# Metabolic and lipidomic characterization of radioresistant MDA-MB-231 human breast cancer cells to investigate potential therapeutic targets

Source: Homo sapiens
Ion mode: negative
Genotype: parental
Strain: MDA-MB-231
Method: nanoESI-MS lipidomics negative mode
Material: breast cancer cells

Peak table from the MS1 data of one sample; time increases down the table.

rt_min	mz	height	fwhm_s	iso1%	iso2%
0.70	567.2	5.0e3	4	-	-
0.70	587.9	4.2e3	11	-	-
0.70	758.5	4.0e3	8	-	-
0.70	1013.8	3.1e3	3	-	-
0.70	549.9	3.0e3	4	-	-
0.70	1053.7	2.5e3	1	70	-
0.70	812.6	2.2e3	5	-	-
0.70	791.6	2.7e3	3	-	-
0.70	863.1	2.2e3	1	-	-
0.70	837.2	2.2e3	3	-	-
0.71	1012.6	2.8e3	2	80	-
0.71	750.6	2.7e3	5	-	-
0.71	791.5	2.6e3	3	-	-
0.71	835.0	2.5e3	2	-	-
0.71	578.3	4.9e3	1	-	-
0.71	509.4	4.3e3	1	-	-
0.71	766.7	2.3e3	1	-	-
0.71	840.3	2.0e3	3	-	-
0.71	614.3	3.4e3	5	-	-
0.71	534.2	3.2e3	4	-	-
0.71	598.2	3.0e3	3	-	-
0.71	510.0	2.9e3	12	-	-
0.71	1014.4	2.3e3	4	69	-
0.71	621.1	2.1e3	7	-	-
0.71	607.1	4.5e3	8	-	-
0.71	836.6	4.4e3	4	57	-
0.71	762.6	3.4e3	3	-	-
0.71	642.2	2.8e3	5	-	-
0.71	804.2	2.0e3	3	-	-
0.72	888.6	3.6e3	3	73	-
0.72	792.5	3.2e3	7	-	-
0.72	533.0	2.3e3	11	-	-
0.72	1040.8	2.3e3	2	-	-
0.72	804.5	2.3e3	7	-	-
0.72	616.7	2.3e3	2	-	-
0.72	643.2	2.2e3	1	-	-
0.72	592.3	5.4e3	3	-	-
0.72	596.9	3.9e3	3	-	-
0.72	834.5	3.8e3	12	-	-
0.72	616.8	3.2e3	9	-	-
